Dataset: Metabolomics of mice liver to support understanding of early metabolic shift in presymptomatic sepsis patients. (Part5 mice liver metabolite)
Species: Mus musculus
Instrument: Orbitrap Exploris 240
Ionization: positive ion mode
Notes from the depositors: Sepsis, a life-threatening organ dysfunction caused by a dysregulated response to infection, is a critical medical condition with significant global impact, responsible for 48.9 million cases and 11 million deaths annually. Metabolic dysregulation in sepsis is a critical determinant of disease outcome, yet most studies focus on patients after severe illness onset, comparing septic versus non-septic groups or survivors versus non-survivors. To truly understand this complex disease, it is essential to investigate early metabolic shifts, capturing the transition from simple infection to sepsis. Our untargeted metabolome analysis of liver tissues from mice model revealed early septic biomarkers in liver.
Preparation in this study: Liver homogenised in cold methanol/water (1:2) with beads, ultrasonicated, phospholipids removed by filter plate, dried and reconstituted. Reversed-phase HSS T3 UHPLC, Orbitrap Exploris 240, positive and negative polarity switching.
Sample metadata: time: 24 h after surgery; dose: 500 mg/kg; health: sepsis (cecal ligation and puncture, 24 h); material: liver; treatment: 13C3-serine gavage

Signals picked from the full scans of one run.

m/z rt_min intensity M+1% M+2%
176.103 1.93 4.6e5 - -
132.958 1.94 2.8e5 - -
246.181 1.95 8.2e5 - -
173.092 1.95 4.1e5 10 -
212.113 1.96 1.2e6 9 -
217.068 1.96 1.2e6 9 -
333.213 1.96 7.8e5 14 -
276.167 1.96 6.5e5 12 -
180.087 1.96 2.8e5 - -
205.101 2.00 7.1e5 12 -
272.172 2.00 3.4e5 12 -
260.124 2.00 2.6e5 - -
184.090 2.00 2.1e5 12 -
130.086 2.01 4.9e5 6 -
317.218 2.02 1.9e5 16 -
418.157 2.05 1.9e6 18 4
89.964 2.05 5.9e5 - -
186.112 2.05 2.5e5 9 -
189.087 2.06 3.9e5 11 -
69.045 2.06 3.4e5 - -
262.176 2.06 3.2e5 12 -
172.060 2.06 2.2e5 - -
144.066 2.07 1.2e6 8 -
232.165 2.08 1.6e6 11 -
190.964 2.08 3.9e5 4 -
303.203 2.08 3.0e5 11 -
189.073 2.08 2.3e5 9 -
233.113 2.11 1.6e6 9 1
361.219 2.12 4.1e5 15 -
264.101 2.12 3.6e5 - -
101.060 2.16 1.7e6 6 -
73.969 2.16 3.1e5 - -
189.123 2.17 6.6e5 8 -
230.113 2.17 3.9e5 12 -
201.123 2.19 2.0e5 9 -
246.156 2.23 3.4e5 10 -
256.082 2.24 3.5e5 12 -
124.039 2.24 2.1e5 - -
457.169 2.25 5.6e5 22 9
158.118 2.28 1.6e6 9 -
186.112 2.29 2.6e5 9 -
249.983 2.33 3.5e5 5 9
353.029 2.33 3.2e5 - -
73.969 2.33 2.7e5 - -
102.055 2.33 2.5e5 - -
333.188 2.36 2.9e5 14 -
237.090 2.40 2.6e5 10 -
260.160 2.44 2.4e5 11 -
80.049 2.45 5.9e5 - -
73.969 2.45 3.4e5 - -
145.049 2.46 5.5e5 8 -
85.028 2.46 4.3e5 - -
141.066 2.46 2.3e5 9 -
161.092 2.47 1.6e6 7 2
260.197 2.47 7.5e5 14 -
308.091 2.47 3.0e5 21 14
90.055 2.47 2.8e5 - -
183.074 2.47 2.0e5 - -
74.096 2.51 2.1e5 - -
276.101 2.52 1.0e6 10 4
276.167 2.55 4.6e5 11 -
88.076 2.56 2.1e5 - -
120.066 2.58 2.0e5 - -
218.113 2.59 1.2e6 10 5
200.103 2.59 1.1e6 9 4
201.087 2.59 8.6e5 9 4
191.103 2.59 3.9e5 9 -
84.044 2.62 1.9e6 5 -
265.122 2.62 2.9e5 10 -
229.975 2.62 2.1e5 - -
269.161 2.64 3.2e5 14 -
306.159 2.65 7.7e5 11 5
260.197 2.70 2.0e6 12 1
80.049 2.70 5.4e5 - -
208.064 2.73 2.0e5 6 -
269.161 2.75 5.9e5 12 -
124.039 2.79 2.3e5 8 -
150.076 2.81 7.1e5 10 -
85.028 2.81 2.3e5 10 -
187.058 2.84 1.5e6 11 1
133.050 2.84 1.0e6 9 2
248.124 2.84 6.7e5 11 3
115.039 2.84 3.3e5 9 -
215.648 2.92 2.3e5 17 -
265.085 2.95 2.2e5 11 -
89.964 3.02 7.7e5 - -
118.086 3.06 8.5e5 - -
72.081 3.06 4.6e5 5 -
212.113 3.15 1.2e6 10 2
163.060 3.15 7.7e5 10 1
217.068 3.15 5.9e5 10 -
306.159 3.24 3.4e5 12 -
191.103 3.26 8.8e5 7 2
139.050 3.31 1.1e6 7 -
112.051 3.31 1.1e6 5 -
244.093 3.31 5.8e5 11 -
278.117 3.31 4.0e5 11 5
251.106 3.34 6.4e5 9 4
286.122 3.35 4.6e5 14 5
80.049 3.42 5.2e5 - -
246.145 3.46 6.0e5 10 -
201.087 3.49 3.0e5 11 -
72.081 3.51 2.1e5 - -
175.108 3.52 6.1e5 9 2
205.118 3.52 2.8e5 11 -
107.070 3.54 2.2e5 - -
118.086 3.57 8.4e5 - -
221.113 3.57 2.1e5 - -
136.062 3.64 7.2e5 9 3
89.964 3.69 8.1e5 - -
135.969 3.69 4.6e5 - -
263.889 3.69 2.5e5 - -
264.873 3.70 3.0e5 - -
176.972 3.70 2.3e5 - -
246.145 3.75 1.1e6 11 1
208.653 3.75 3.0e5 27 -
86.096 3.76 1.1e6 12 -
73.969 3.80 2.9e5 - -
116.107 3.81 5.6e5 7 -
232.027 3.81 4.1e5 7 10
87.100 3.81 3.7e5 - -
69.070 3.81 2.4e5 6 -
218.139 3.86 6.8e5 11 -
117.959 3.91 1.6e6 - -
232.129 3.92 2.1e5 11 4
189.123 4.01 1.1e6 9 -
118.086 4.01 1.1e6 - -
242.089 4.01 3.8e5 7 8
191.103 4.01 2.9e5 10 -
141.158 4.02 1.3e6 - -
95.153 4.02 7.0e5 5 3
260.172 4.03 1.4e6 12 1
118.086 4.06 1.1e6 - -
73.969 4.06 2.6e5 - -
150.055 4.08 8.7e5 10 -
168.066 4.08 8.6e5 10 -
86.096 4.11 1.7e6 - -
69.045 4.11 4.8e5 - -
80.049 4.13 7.3e5 - -
384.188 4.13 5.4e5 16 2
162.956 4.13 2.3e5 - -
345.224 4.14 8.5e5 16 -
73.969 4.14 3.3e5 - -
87.100 4.15 1.1e6 3 -
232.027 4.16 1.4e6 8 9
448.210 4.16 6.8e5 23 -
447.202 4.16 6.8e5 - -
317.182 4.16 6.8e5 16 -
317.116 4.16 6.7e5 13 18
363.121 4.16 3.9e5 13 -
154.084 4.16 2.2e5 - -
475.169 4.16 2.1e5 45 -
894.405 4.16 2.0e5 52 20
578.297 4.17 4.2e5 30 -
763.311 4.17 3.9e5 64 23
502.130 4.17 2.7e5 62 -
474.667 4.17 2.0e5 48 -
221.095 4.19 3.3e5 10 -
237.090 4.20 2.3e5 13 -
143.082 4.21 4.7e5 - -
367.143 4.21 3.5e5 - -
74.096 4.23 3.9e5 - -
268.140 4.24 4.2e5 21 -
90.055 4.26 6.7e5 - -
140.056 4.26 5.3e5 - -
132.066 4.26 3.2e5 - -
273.084 4.27 2.0e6 17 6
295.066 4.27 1.2e6 17 6
138.043 4.27 6.5e5 7 -
175.002 4.27 3.8e5 10 -
73.969 4.27 3.3e5 - -
236.971 4.27 2.1e5 - -
248.149 4.28 2.0e6 12 -
232.129 4.28 1.5e6 10 -
522.327 4.28 3.3e5 - -
88.076 4.28 2.2e5 - -
89.964 4.29 4.7e5 - -
335.006 4.29 4.3e5 15 44
441.155 4.29 2.5e5 27 -
73.969 4.31 2.9e5 - -
382.717 4.31 2.4e5 41 -
69.045 4.34 4.5e5 - -
319.140 4.35 2.4e5 - -
345.250 4.35 2.4e5 - -
317.193 4.35 2.2e5 - -
167.091 4.36 5.6e5 7 -
146.118 4.36 4.1e5 9 -
262.129 4.37 9.0e5 11 -
152.107 4.37 4.9e5 10 -
200.128 4.37 2.0e5 - -
403.230 4.38 1.5e6 19 -
455.188 4.38 1.2e6 - -
246.145 4.38 1.2e6 10 -
228.098 4.38 8.5e5 8 -
226.082 4.38 4.5e5 - -
228.134 4.38 4.0e5 10 -
229.118 4.38 3.3e5 - -
264.101 4.38 2.9e5 - -
250.080 4.38 2.4e5 - -
440.214 4.38 2.1e5 - -
